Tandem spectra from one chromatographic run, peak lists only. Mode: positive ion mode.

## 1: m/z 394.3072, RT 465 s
# DOMINANT (above 20% of base peak)
50.026	148.135	159.116	203.186	207.112	219.211	255.205	257.223	267.174	301.252	322.183	353.266	392.221	392.276

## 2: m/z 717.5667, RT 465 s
# DOMINANT (above 20% of base peak)
360.249	362.263	378.259	380.276
# INTERMEDIATE (5-20%)
361.254	363.264	376.263	376.311	379.259	381.277	382.281	394.298	697.267	715.271

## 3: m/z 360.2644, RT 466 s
# DOMINANT (above 20% of base peak)
148.094	312.247	358.295
# INTERMEDIATE (5-20%)
134.080	135.088

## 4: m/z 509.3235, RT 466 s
# DOMINANT (above 20% of base peak)
180.077	201.992	250.162	251.167	278.155	350.257	381.968	383.966	451.279	466.330	467.196	467.333	494.321	507.314

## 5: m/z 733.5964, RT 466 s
# DOMINANT (above 20% of base peak)
360.249	362.262	394.291	395.295
# INTERMEDIATE (5-20%)
161.100	361.247	363.271	380.277	387.216	392.272	398.260	399.224	406.287	653.361

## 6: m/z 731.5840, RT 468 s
# DOMINANT (above 20% of base peak)
350.261	360.250	361.249	362.267	363.269	378.267	392.277	392.311	394.291	395.298
# INTERMEDIATE (5-20%)
355.684	364.270	393.281	396.247

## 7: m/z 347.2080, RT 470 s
# DOMINANT (above 20% of base peak)
95.090	129.070	138.094	149.129	167.008	185.098	187.145	197.128	247.176	257.239	302.262	312.292	327.285	345.235

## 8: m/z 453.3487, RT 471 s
# DOMINANT (above 20% of base peak)
121.100	125.093	133.099	150.139	237.163	243.106	253.107	269.184	273.182	351.270	368.185	403.325	450.293	451.310

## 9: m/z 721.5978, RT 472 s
# DOMINANT (above 20% of base peak)
350.266	394.292	395.296
# INTERMEDIATE (5-20%)
348.249	351.266	392.311
# MINOR (below 5%)
349.253	396.296

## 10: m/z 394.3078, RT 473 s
# DOMINANT (above 20% of base peak)
262.175	392.275	392.312
# INTERMEDIATE (5-20%)
107.082	109.102	256.210	263.177	263.204	299.149	350.267	374.303	377.283
# MINOR (below 5%)
225.088	379.290

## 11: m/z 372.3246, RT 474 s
# DOMINANT (above 20% of base peak)
148.096	298.271	324.251	370.292
# INTERMEDIATE (5-20%)
95.085	130.086	176.149	299.274	325.257	326.260	354.299	355.298
# MINOR (below 5%)
207.205	257.218

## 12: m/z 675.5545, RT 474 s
# DOMINANT (above 20% of base peak)
348.250	350.265
# INTERMEDIATE (5-20%)
349.252	351.268

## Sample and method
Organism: Cyanobacteria
Mass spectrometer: maXis
Preparation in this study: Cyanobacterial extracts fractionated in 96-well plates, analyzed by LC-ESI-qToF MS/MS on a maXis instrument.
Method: LC-ESI-qToF MS/MS, maXis
Study: Cyanobacteria
MassIVE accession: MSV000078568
